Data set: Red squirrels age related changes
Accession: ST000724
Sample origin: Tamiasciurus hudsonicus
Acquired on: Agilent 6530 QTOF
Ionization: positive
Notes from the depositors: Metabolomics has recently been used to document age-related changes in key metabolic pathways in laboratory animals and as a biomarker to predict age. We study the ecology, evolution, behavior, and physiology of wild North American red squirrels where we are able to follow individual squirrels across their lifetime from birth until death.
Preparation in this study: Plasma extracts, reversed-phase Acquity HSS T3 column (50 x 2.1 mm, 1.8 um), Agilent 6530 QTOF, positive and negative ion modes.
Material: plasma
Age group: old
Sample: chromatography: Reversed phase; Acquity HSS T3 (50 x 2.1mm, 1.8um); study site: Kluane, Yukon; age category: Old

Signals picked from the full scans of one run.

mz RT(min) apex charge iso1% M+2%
181.085 9.61 7.1e3 - - -
298.202 9.61 6.3e3 - - -
141.091 9.61 4.5e3 - - -
745.347 9.75 8.9e3 2 75 -
232.098 9.78 9.4e3 - - -
254.082 9.79 6.2e3 - - -
213.113 9.79 4.5e3 - - -
253.117 9.81 1.3e4 - - -
269.148 9.82 1.2e4 - - -
215.139 9.82 1.2e4 1 12 -
172.133 9.82 6.3e3 - - -
231.134 9.82 6.1e3 - - -
241.106 9.87 7.8e3 - - -
155.108 9.89 4.3e3 - - -
195.101 9.94 8.2e3 - - -
210.111 9.95 4.2e3 - - -
284.186 9.96 5.9e3 - - -
548.315 10.08 4.1e3 - - -
564.312 10.15 1.6e4 1 36 12
267.125 10.15 5.2e3 - - -
337.212 10.17 4.0e3 1 28 -
480.204 10.19 3.8e3 1 23 -
235.097 10.21 4.4e3 - - -
213.112 10.21 5.6e3 1 15 -
525.289 10.22 1.7e4 1 23 7
503.308 10.22 5.3e3 1 28 -
520.333 10.23 7.8e3 1 24 -
163.133 10.25 1.1e4 1 10 -
211.096 10.26 6.9e3 - - -
207.159 10.28 5.2e3 - - -
220.137 10.29 6.5e3 - - -
195.101 10.32 9.5e3 1 11 -
431.197 10.34 7.8e3 1 24 8
229.141 10.40 2.6e4 1 14 -
480.203 10.40 4.4e3 1 31 13
207.159 10.41 6.7e3 - - -
267.126 10.43 4.0e3 - - -
309.146 10.44 4.0e3 - - -
139.112 10.45 5.2e3 - - -
192.100 10.48 4.1e3 - - -
